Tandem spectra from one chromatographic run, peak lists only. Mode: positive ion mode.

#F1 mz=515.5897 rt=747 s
404.493 (13)
352.187 (16)
351.724 (24)
351.175 (109)
350.680 (280)
350.231 (1000)
231.118 (14)

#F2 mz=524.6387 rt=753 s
522.027 (42)
508.414 (86)
507.057 (48)
506.279 (65)
505.289 (54)
481.123 (39)
480.436 (42)
480.251 (88)
479.365 (283)
479.078 (304)
420.124 (41)
407.220 (77)
405.224 (69)
391.155 (40)
389.123 (40)
370.868 (40)
360.674 (142)
360.181 (407)
359.727 (375)
359.193 (1000)
358.205 (206)
357.699 (300)
331.942 (48)
331.262 (99)
329.252 (68)
328.145 (74)
327.178 (183)
314.241 (270)
313.280 (871)
300.332 (146)
293.041 (38)
283.152 (59)
270.298 (220)
240.071 (103)
239.069 (39)
177.064 (70)

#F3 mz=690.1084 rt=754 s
688.290 (295)
687.296 (46)
672.366 (15)
627.432 (15)
579.266 (27)
578.267 (133)
577.307 (450)
571.387 (20)
565.219 (33)
564.225 (177)
563.259 (854)
550.438 (25)
549.453 (56)
524.785 (35)
524.313 (25)
481.280 (35)
477.196 (104)
464.250 (53)
463.202 (208)
436.310 (17)
369.187 (19)
368.134 (69)
354.152 (61)
352.240 (40)
351.158 (188)
350.143 (1000)
338.065 (31)
337.132 (69)
336.145 (453)
250.192 (32)
249.909 (16)
233.132 (27)
232.114 (178)
218.217 (17)
218.038 (90)
210.088 (20)

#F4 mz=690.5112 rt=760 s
688.305 (1000)
681.267 (22)
673.279 (53)
672.185 (23)
671.250 (37)
670.546 (24)
646.308 (20)
579.278 (23)
578.263 (72)
577.291 (240)
565.267 (27)
564.291 (152)
563.251 (625)
559.206 (19)
550.477 (106)
549.519 (364)
547.483 (38)
524.804 (23)
495.271 (19)
477.242 (99)
464.324 (57)
463.221 (172)
451.313 (41)
435.043 (23)
368.172 (90)
365.039 (25)
354.123 (22)
351.178 (113)
350.157 (600)
337.115 (26)
336.124 (328)
250.054 (28)
236.074 (19)
233.127 (24)
232.178 (131)
218.069 (59)

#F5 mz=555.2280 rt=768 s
538.339 (213)
537.475 (376)
537.162 (339)
536.575 (618)
536.344 (339)
536.107 (170)
535.424 (362)
527.272 (185)
521.117 (99)
520.065 (181)
514.928 (101)
511.204 (564)
509.838 (104)
508.234 (103)
494.211 (124)
491.353 (157)
471.119 (120)
467.124 (100)
425.116 (125)
422.491 (103)
419.157 (307)
371.998 (181)
371.074 (285)
347.083 (123)
344.352 (149)
327.126 (181)
323.105 (155)
304.087 (141)
301.244 (246)
300.266 (215)
298.304 (327)
297.313 (999)
296.305 (1000)
282.234 (119)
263.116 (141)
237.209 (137)

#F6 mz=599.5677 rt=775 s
597.554 (157)
583.712 (180)
582.976 (225)
582.400 (451)
581.326 (1000)
580.359 (296)
579.541 (183)
577.043 (147)
563.611 (201)
563.157 (380)
556.245 (423)
555.230 (786)
554.313 (141)
553.126 (176)
549.395 (196)
537.302 (276)
535.842 (285)
511.213 (372)
506.680 (246)
506.273 (133)
505.272 (210)
495.273 (191)
407.457 (141)
406.178 (139)
405.249 (173)
403.018 (170)
389.272 (177)
386.678 (134)
371.223 (341)
357.136 (317)
345.204 (226)
313.835 (209)
305.084 (158)
291.054 (129)
259.115 (169)
257.119 (207)

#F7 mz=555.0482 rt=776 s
553.157 (119)
539.679 (121)
538.468 (280)
537.465 (274)
537.028 (177)
536.667 (129)
536.515 (379)
536.234 (92)
535.795 (385)
535.294 (198)
518.940 (293)
512.296 (178)
511.925 (197)
511.194 (273)
509.290 (102)
495.146 (108)
467.161 (129)
434.303 (93)
419.123 (103)
373.011 (129)
371.996 (333)
371.068 (964)
356.923 (95)
356.081 (204)
355.047 (290)
342.074 (107)
327.113 (124)
301.279 (319)
298.247 (176)
297.260 (898)
296.285 (1000)
283.132 (141)
270.055 (94)
223.138 (151)
222.029 (138)
197.084 (191)

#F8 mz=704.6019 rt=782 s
688.471 (14)
661.341 (10)
590.469 (15)
579.274 (72)
578.271 (252)
577.233 (998)
563.494 (40)
556.991 (11)
495.243 (13)
478.253 (66)
477.241 (283)
402.304 (14)
369.028 (11)
368.185 (99)
352.132 (41)
351.155 (222)
350.153 (1000)
336.054 (10)
271.209 (12)
250.090 (42)
233.027 (15)
232.045 (209)
210.223 (11)
210.088 (28)
195.243 (15)

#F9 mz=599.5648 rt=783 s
589.740 (271)
586.861 (144)
583.301 (177)
583.107 (524)
582.603 (287)
582.346 (1000)
581.386 (969)
580.899 (151)
580.333 (372)
566.209 (139)
558.397 (138)
557.322 (242)
556.285 (277)
555.273 (879)
546.272 (145)
538.343 (157)
537.125 (210)
534.953 (138)
531.301 (178)
524.314 (312)
513.088 (144)
509.226 (204)
501.359 (175)
477.334 (148)
441.085 (168)
417.931 (294)
406.031 (136)
405.171 (178)
402.976 (150)
371.120 (217)
347.084 (144)
344.147 (225)
299.243 (466)
272.991 (204)
222.147 (260)
170.897 (160)

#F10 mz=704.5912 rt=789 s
702.450 (806)
687.356 (17)
685.940 (23)
685.365 (23)
666.666 (18)
661.341 (22)
644.184 (20)
642.430 (18)
591.471 (33)
584.522 (20)
579.337 (43)
578.264 (252)
577.262 (1000)
564.411 (67)
563.499 (93)
549.286 (30)
478.342 (54)
477.250 (236)
421.160 (19)
420.253 (70)
419.209 (28)
419.030 (22)
378.151 (18)
377.292 (18)
369.178 (32)
368.196 (90)
351.143 (155)
350.176 (934)
323.066 (36)
277.087 (45)
268.065 (18)
250.142 (34)
233.058 (41)
232.088 (135)
211.093 (25)
210.091 (32)

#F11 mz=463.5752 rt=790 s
461.300 (52)
460.995 (46)
447.260 (69)
446.186 (248)
445.191 (802)
444.839 (38)
444.323 (118)
442.268 (39)
438.898 (52)
438.019 (47)
437.781 (53)
427.991 (37)
419.198 (44)
418.011 (65)
417.442 (59)
406.147 (42)
405.245 (68)
403.254 (60)
383.413 (37)
378.175 (49)
377.129 (59)
375.287 (52)
375.053 (49)
363.273 (39)
357.074 (50)
356.148 (81)
355.179 (1000)
339.929 (35)
338.059 (41)
337.094 (201)
321.072 (70)
306.106 (43)
305.054 (37)
295.115 (50)
283.230 (42)
233.098 (55)

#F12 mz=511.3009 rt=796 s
495.484 (149)
495.181 (387)
494.656 (94)
494.257 (450)
493.323 (1000)
492.930 (148)
492.311 (228)
491.319 (280)
476.208 (123)
475.308 (125)
473.837 (91)
467.208 (357)
466.264 (165)
465.111 (153)
464.226 (121)
458.161 (251)
453.129 (92)
449.335 (96)
430.836 (102)
423.191 (174)
420.148 (110)
397.360 (101)
379.176 (167)
377.302 (217)
374.370 (84)
371.143 (375)
344.209 (114)
343.096 (241)
341.154 (178)
327.081 (251)
303.010 (245)
297.053 (163)
275.076 (108)
257.037 (88)
255.173 (130)
177.014 (169)

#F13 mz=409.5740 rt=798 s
393.262 (330)
392.178 (428)
391.229 (1000)
390.202 (300)
377.977 (146)
377.275 (136)
376.142 (724)
363.311 (445)
349.158 (259)
339.240 (155)
328.136 (138)
325.181 (194)
321.236 (223)
311.040 (172)
285.195 (435)
284.107 (191)
283.158 (486)
281.063 (264)
279.076 (245)
269.128 (142)
267.115 (708)
266.079 (153)
265.088 (554)
251.139 (126)
250.106 (147)
249.108 (218)
247.100 (200)
240.139 (234)
225.130 (136)
214.935 (172)
185.067 (123)
177.961 (297)
177.178 (132)
172.098 (324)
167.128 (146)
125.084 (241)

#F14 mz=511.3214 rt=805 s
495.257 (203)
495.090 (268)
494.413 (213)
494.276 (255)
493.327 (1000)
493.042 (590)
492.305 (407)
491.313 (328)
487.774 (191)
477.088 (200)
471.054 (190)
467.113 (482)
454.883 (217)
453.286 (207)
450.116 (191)
449.130 (303)
447.307 (246)
438.061 (223)
437.218 (198)
428.313 (209)
423.196 (432)
410.954 (198)
384.283 (220)
377.316 (381)
371.012 (437)
369.700 (468)
343.065 (434)
335.118 (240)
327.075 (975)
315.186 (509)
303.127 (237)
284.084 (411)
256.272 (234)
227.114 (404)
215.051 (394)
211.928 (193)

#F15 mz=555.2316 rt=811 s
538.912 (76)
538.437 (141)
538.004 (157)
537.438 (336)
537.017 (187)
536.446 (342)
535.485 (118)
535.289 (146)
525.100 (76)
520.812 (93)
516.403 (92)
513.065 (128)
511.172 (283)
507.074 (77)
497.035 (155)
494.198 (149)
493.255 (100)
491.172 (77)
468.391 (84)
429.272 (90)
427.187 (88)
425.158 (78)
405.070 (152)
381.180 (78)
378.403 (79)
374.679 (76)
371.208 (259)
354.095 (81)
343.047 (79)
301.319 (213)
300.325 (130)
298.279 (138)
297.780 (76)
297.261 (1000)
296.267 (850)
197.063 (171)

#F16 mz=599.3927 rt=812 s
597.289 (195)
595.404 (245)
595.168 (226)
582.334 (238)
581.419 (221)
581.228 (280)
580.298 (226)
579.417 (362)
578.554 (122)
561.240 (146)
558.272 (226)
557.360 (131)
557.117 (237)
556.150 (317)
555.248 (1000)
554.853 (164)
554.341 (156)
537.179 (139)
512.218 (119)
511.192 (227)
499.293 (172)
471.254 (174)
441.138 (142)
431.387 (128)
420.222 (135)
395.307 (135)
388.173 (130)
387.269 (169)
379.188 (115)
378.204 (225)
377.214 (205)
376.225 (642)
371.246 (167)
351.262 (117)
341.235 (171)
263.169 (130)

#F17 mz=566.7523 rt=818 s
551.322 (34)
548.210 (26)
521.071 (23)
509.189 (30)
508.271 (27)
507.251 (91)
503.584 (17)
491.225 (35)
490.323 (38)
489.128 (38)
483.506 (17)
435.264 (20)
433.326 (22)
415.171 (79)
400.741 (16)
389.179 (47)
388.732 (137)
388.208 (500)
387.720 (410)
387.214 (1000)
386.241 (51)
385.742 (102)
359.245 (55)
343.410 (25)
343.210 (18)
342.314 (143)
341.269 (867)
329.085 (36)
271.229 (18)
267.141 (22)
254.070 (29)
246.959 (26)
242.886 (35)
232.849 (17)
230.929 (21)
223.022 (17)

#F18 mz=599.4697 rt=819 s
582.369 (327)
581.434 (287)
581.227 (377)
578.653 (133)
558.858 (142)
558.184 (321)
555.246 (1000)
552.244 (201)
539.289 (109)
526.991 (154)
523.960 (120)
521.463 (182)
519.347 (107)
511.205 (674)
468.366 (131)
467.245 (140)
449.053 (143)
420.805 (276)
419.227 (270)
411.056 (188)
407.226 (151)
405.067 (343)
393.211 (125)
385.178 (250)
377.248 (135)
375.237 (112)
371.160 (112)
363.053 (162)
360.178 (126)
357.866 (126)
343.272 (140)
340.303 (113)
304.148 (125)
290.053 (239)
216.210 (311)
189.053 (115)

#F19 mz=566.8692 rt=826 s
551.353 (893)
550.599 (161)
550.266 (135)
549.361 (418)
548.445 (168)
548.246 (254)
547.355 (280)
531.151 (104)
523.241 (96)
522.402 (174)
521.366 (223)
511.373 (1000)
507.341 (86)
507.181 (79)
506.255 (92)
505.424 (151)
475.232 (88)
467.557 (93)
464.255 (89)
435.266 (132)
420.209 (86)
409.116 (93)
407.209 (80)
394.180 (110)
388.280 (262)
387.703 (192)
387.215 (630)
386.231 (83)
357.124 (89)
342.377 (91)
341.331 (638)
327.196 (329)
313.331 (130)
312.359 (188)
311.315 (82)
298.144 (111)

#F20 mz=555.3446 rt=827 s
550.897 (50)
550.575 (67)
538.378 (83)
537.367 (161)
536.562 (139)
536.106 (59)
535.428 (104)
522.094 (52)
519.345 (85)
515.547 (90)
512.996 (49)
511.249 (284)
508.326 (85)
497.077 (67)
468.198 (65)
431.053 (49)
414.226 (52)
405.119 (49)
387.131 (49)
381.178 (68)
371.120 (102)
327.164 (70)
303.054 (56)
302.328 (62)
301.355 (153)
300.276 (149)
299.270 (80)
298.214 (118)
297.260 (1000)
296.294 (809)
283.203 (51)
282.246 (84)
265.185 (58)
257.219 (64)
235.140 (114)
221.019 (48)

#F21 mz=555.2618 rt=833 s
538.801 (53)
538.445 (130)
537.313 (241)
536.669 (84)
536.314 (166)
535.556 (322)
521.147 (57)
516.116 (59)
511.171 (131)
510.296 (103)
493.200 (77)
477.306 (106)
475.336 (57)
469.275 (55)
467.225 (103)
449.321 (56)
432.679 (62)
414.149 (56)
408.432 (66)
379.366 (52)
344.116 (69)
313.366 (59)
310.297 (72)
302.209 (76)
301.215 (162)
300.216 (116)
299.187 (90)
298.299 (159)
297.241 (1000)
296.279 (756)
283.170 (53)
283.004 (81)
269.022 (63)
258.939 (79)
254.012 (68)
222.023 (90)

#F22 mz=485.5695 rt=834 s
469.545 (143)
469.106 (208)
468.380 (185)
467.466 (438)
466.348 (585)
464.952 (240)
455.373 (226)
443.356 (155)
443.098 (141)
442.304 (178)
441.212 (179)
440.205 (215)
439.252 (225)
438.089 (438)
436.026 (318)
429.248 (166)
425.210 (211)
423.284 (227)
401.275 (219)
385.169 (375)
366.138 (150)
359.215 (173)
321.184 (140)
315.157 (161)
311.190 (157)
305.091 (317)
287.075 (139)
284.157 (225)
283.241 (254)
259.201 (170)
257.171 (148)
256.151 (840)
255.160 (1000)
228.267 (202)
218.132 (242)
217.198 (218)

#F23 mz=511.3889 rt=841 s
495.299 (154)
495.038 (187)
494.447 (244)
494.161 (417)
493.313 (937)
477.265 (231)
473.178 (142)
468.452 (188)
467.222 (1000)
465.308 (277)
465.031 (144)
463.308 (157)
450.307 (166)
449.097 (224)
447.147 (146)
433.334 (212)
427.869 (211)
427.147 (198)
421.400 (138)
405.118 (243)
378.345 (167)
372.133 (311)
371.091 (317)
369.739 (193)
357.209 (196)
342.992 (191)
327.270 (248)
327.091 (718)
318.053 (146)
309.137 (170)
303.078 (221)
289.169 (220)
283.196 (510)
259.107 (153)
256.165 (344)
255.037 (152)

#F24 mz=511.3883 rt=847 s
495.404 (168)
495.093 (368)
494.307 (371)
493.305 (750)
492.301 (359)
485.123 (155)
481.206 (168)
479.139 (212)
477.374 (330)
469.339 (170)
468.140 (170)
467.108 (1000)
465.357 (466)
457.469 (170)
449.156 (198)
446.398 (178)
423.406 (228)
416.959 (180)
413.305 (632)
383.242 (186)
383.056 (359)
374.373 (162)
371.139 (172)
355.136 (431)
343.000 (450)
328.090 (192)
327.205 (618)
326.335 (232)
293.991 (164)
283.178 (431)
259.057 (167)
257.089 (160)
256.285 (205)
255.087 (260)
197.076 (233)
179.084 (191)

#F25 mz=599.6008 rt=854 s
597.417 (100)
589.272 (135)
583.571 (302)
582.652 (537)
582.452 (1000)
581.291 (291)
580.308 (265)
573.712 (107)
569.334 (115)
564.477 (268)
557.142 (121)
556.351 (286)
555.195 (695)
538.214 (100)
536.148 (120)
533.312 (216)
522.869 (148)
511.201 (222)
507.772 (103)
506.701 (110)
487.328 (171)
478.379 (163)
445.334 (97)
423.060 (105)
416.162 (130)
415.215 (173)
405.086 (185)
385.148 (141)
371.335 (160)
365.928 (116)
358.908 (116)
332.152 (96)
329.366 (108)
317.130 (130)
309.085 (139)
279.227 (143)

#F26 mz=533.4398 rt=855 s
531.312 (497)
522.603 (117)
517.104 (60)
516.256 (137)
515.166 (141)
514.197 (52)
490.105 (62)
489.201 (259)
488.137 (64)
485.305 (54)
475.090 (50)
471.327 (54)
465.273 (60)
461.326 (51)
439.423 (57)
420.002 (67)
405.168 (109)
365.142 (55)
363.360 (55)
361.262 (158)
349.211 (66)
340.212 (77)
339.265 (103)
337.276 (56)
320.955 (50)
307.880 (87)
299.166 (52)
277.148 (69)
255.077 (91)
253.025 (64)
252.103 (81)
251.095 (541)
229.125 (83)
196.007 (88)
195.030 (1000)
166.928 (70)

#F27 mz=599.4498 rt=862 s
582.456 (134)
581.247 (131)
580.373 (159)
579.811 (108)
579.521 (122)
579.358 (223)
569.179 (103)
556.183 (264)
555.201 (1000)
553.256 (187)
537.144 (219)
511.259 (146)
506.526 (162)
493.168 (124)
483.366 (139)
474.786 (110)
468.264 (123)
433.303 (113)
427.382 (133)
423.367 (170)
415.055 (276)
405.160 (131)
372.144 (105)
371.225 (488)
370.149 (103)
345.022 (130)
344.334 (105)
341.303 (161)
329.071 (364)
327.154 (116)
323.334 (145)
314.272 (135)
313.159 (117)
291.053 (106)
283.116 (106)
197.104 (148)

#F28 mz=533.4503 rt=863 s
531.359 (1000)
517.340 (70)
516.359 (45)
515.299 (162)
514.577 (102)
513.555 (41)
513.303 (49)
505.366 (51)
497.228 (70)
489.241 (397)
487.326 (97)
461.216 (146)
457.222 (50)
448.462 (47)
445.121 (40)
433.318 (70)
431.316 (56)
428.186 (61)
420.986 (58)
419.941 (76)
419.170 (40)
407.366 (53)
406.206 (42)
405.089 (41)
403.108 (54)
401.174 (50)
383.178 (41)
367.121 (50)
365.077 (213)
349.120 (113)
339.190 (126)
337.094 (40)
271.203 (49)
251.075 (164)
220.988 (41)
195.086 (184)

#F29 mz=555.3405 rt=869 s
538.299 (285)
537.465 (142)
537.149 (723)
536.384 (287)
535.179 (267)
519.413 (89)
511.218 (440)
510.223 (103)
509.013 (124)
494.589 (98)
494.149 (102)
493.256 (149)
491.283 (118)
470.971 (202)
435.241 (110)
423.074 (114)
405.252 (290)
371.182 (273)
369.116 (140)
363.303 (97)
347.057 (120)
342.272 (231)
327.327 (123)
315.132 (134)
313.128 (116)
300.229 (217)
299.022 (93)
298.265 (259)
297.291 (1000)
296.327 (930)
283.260 (166)
276.053 (92)
257.052 (89)
235.050 (290)
222.049 (201)
213.135 (142)

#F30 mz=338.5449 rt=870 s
322.242 (158)
321.695 (33)
321.265 (725)
304.226 (210)
303.262 (1000)
296.125 (32)
282.264 (40)
279.191 (58)
265.254 (40)
254.295 (31)
240.180 (43)
237.301 (32)
233.136 (58)
226.227 (43)
221.164 (75)
219.190 (32)
205.180 (67)
198.215 (25)
195.200 (29)
191.201 (58)
184.102 (34)
177.208 (43)
170.139 (44)
167.057 (33)
163.082 (98)
156.146 (53)
153.079 (44)
151.024 (46)
149.093 (144)
135.108 (99)
125.169 (41)
123.125 (58)
121.039 (62)
111.098 (26)
109.145 (58)
107.054 (33)

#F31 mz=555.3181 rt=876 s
538.366 (396)
538.098 (355)
537.553 (874)
536.665 (220)
536.352 (649)
535.469 (721)
523.085 (249)
521.022 (330)
512.155 (219)
511.184 (812)
509.480 (209)
508.126 (351)
494.235 (309)
493.296 (269)
491.415 (260)
483.291 (439)
467.094 (551)
449.120 (275)
413.991 (468)
387.086 (351)
378.897 (203)
355.120 (267)
347.147 (296)
327.155 (321)
313.229 (458)
301.245 (476)
299.058 (234)
298.206 (1000)
297.312 (869)
297.049 (377)
296.343 (301)
287.139 (265)
283.162 (362)
281.000 (210)
259.057 (507)
255.164 (277)

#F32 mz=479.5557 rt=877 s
464.866 (62)
463.408 (61)
463.134 (60)
462.112 (103)
461.206 (160)
460.356 (228)
458.210 (74)
445.327 (96)
441.357 (71)
436.131 (72)
435.218 (62)
434.258 (156)
433.282 (114)
421.226 (155)
420.178 (86)
407.241 (115)
399.147 (111)
393.461 (56)
392.331 (87)
350.834 (69)
348.997 (59)
322.142 (59)
311.982 (67)
311.042 (101)
295.328 (64)
283.228 (133)
264.300 (55)
239.124 (73)
215.060 (89)
198.119 (135)
197.086 (1000)
194.928 (55)
193.934 (57)
193.104 (65)
187.087 (72)
181.028 (95)

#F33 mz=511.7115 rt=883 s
495.165 (117)
494.263 (87)
493.358 (143)
488.991 (66)
467.342 (57)
467.152 (182)
465.398 (132)
465.044 (57)
452.494 (51)
450.148 (50)
423.152 (79)
383.032 (105)
374.943 (47)
373.209 (53)
372.074 (62)
371.116 (189)
361.209 (43)
343.083 (100)
341.272 (46)
328.056 (49)
327.202 (125)
326.678 (60)
311.367 (116)
303.099 (201)
284.072 (66)
283.186 (655)
274.335 (85)
268.209 (52)
257.042 (111)
256.234 (403)
255.121 (1000)
247.084 (53)
228.256 (95)
213.959 (42)
213.010 (72)
197.091 (132)

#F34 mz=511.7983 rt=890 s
495.478 (108)
495.260 (247)
494.446 (239)
493.404 (370)
492.994 (122)
480.147 (126)
477.178 (148)
476.288 (145)
469.225 (134)
467.188 (903)
466.233 (198)
465.307 (481)
450.524 (166)
450.180 (155)
449.374 (157)
431.774 (97)
423.112 (175)
405.140 (136)
380.147 (150)
379.253 (161)
372.115 (130)
371.154 (198)
370.678 (106)
343.042 (229)
327.147 (130)
303.157 (139)
284.262 (123)
283.248 (1000)
282.907 (170)
271.272 (122)
257.091 (193)
256.212 (647)
255.149 (604)
197.038 (197)
175.053 (138)
170.147 (110)

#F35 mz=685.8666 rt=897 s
684.241 (89)
683.373 (1000)
667.539 (307)
666.644 (172)
666.450 (493)
665.523 (147)
651.538 (196)
649.589 (119)
649.303 (81)
643.226 (398)
631.209 (323)
626.272 (229)
625.209 (282)
622.290 (137)
617.616 (183)
616.335 (175)
610.459 (253)
605.865 (113)
601.309 (99)
600.247 (177)
599.237 (903)
594.398 (113)
585.429 (268)
519.335 (142)
515.120 (212)
513.327 (920)
493.210 (267)
414.834 (157)
390.118 (272)
387.866 (129)
387.178 (103)
372.178 (199)
358.803 (140)
341.209 (278)
331.866 (99)
269.210 (237)

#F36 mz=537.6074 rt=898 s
532.587 (42)
521.280 (36)
520.086 (55)
519.441 (64)
518.849 (58)
497.285 (54)
492.340 (34)
491.379 (34)
491.223 (89)
479.227 (42)
476.198 (33)
465.143 (39)
453.170 (97)
426.231 (36)
425.183 (57)
410.772 (32)
387.118 (44)
371.125 (191)
369.718 (102)
368.679 (33)
367.167 (121)
331.027 (42)
298.369 (63)
287.057 (58)
283.251 (70)
282.216 (109)
281.178 (39)
281.029 (106)
280.151 (54)
256.956 (36)
256.086 (136)
255.104 (1000)
253.090 (35)
251.083 (38)
213.072 (119)
197.090 (203)

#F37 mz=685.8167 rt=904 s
669.512 (45)
604.272 (603)
601.587 (164)
599.084 (802)
598.049 (76)
468.455 (155)
360.959 (1000)

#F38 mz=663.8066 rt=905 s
609.521 (16)
609.226 (34)
608.300 (348)
607.739 (18)
607.322 (1000)
553.195 (55)
552.259 (331)
551.296 (798)
497.228 (42)
496.266 (163)
495.208 (195)

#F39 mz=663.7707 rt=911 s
609.272 (22)
608.711 (21)
608.283 (247)
607.686 (24)
607.315 (1000)
603.468 (21)
553.233 (30)
552.590 (19)
552.254 (284)
551.691 (35)
551.296 (694)
497.264 (41)
496.266 (144)
495.285 (271)
489.360 (40)
235.130 (10)

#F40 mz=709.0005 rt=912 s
665.419 (66)
664.522 (26)
664.330 (379)
663.415 (1000)
609.342 (52)
608.340 (211)
607.350 (359)
552.308 (39)
551.372 (31)

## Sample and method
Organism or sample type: Fungi
Instrument: amaZon X
Preparation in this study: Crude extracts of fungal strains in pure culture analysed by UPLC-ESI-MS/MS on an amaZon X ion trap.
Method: UPLC-ESI-MS/MS, amaZon X
Setting: root endosphere isolate
Material: crude extract of pure fungal culture
Data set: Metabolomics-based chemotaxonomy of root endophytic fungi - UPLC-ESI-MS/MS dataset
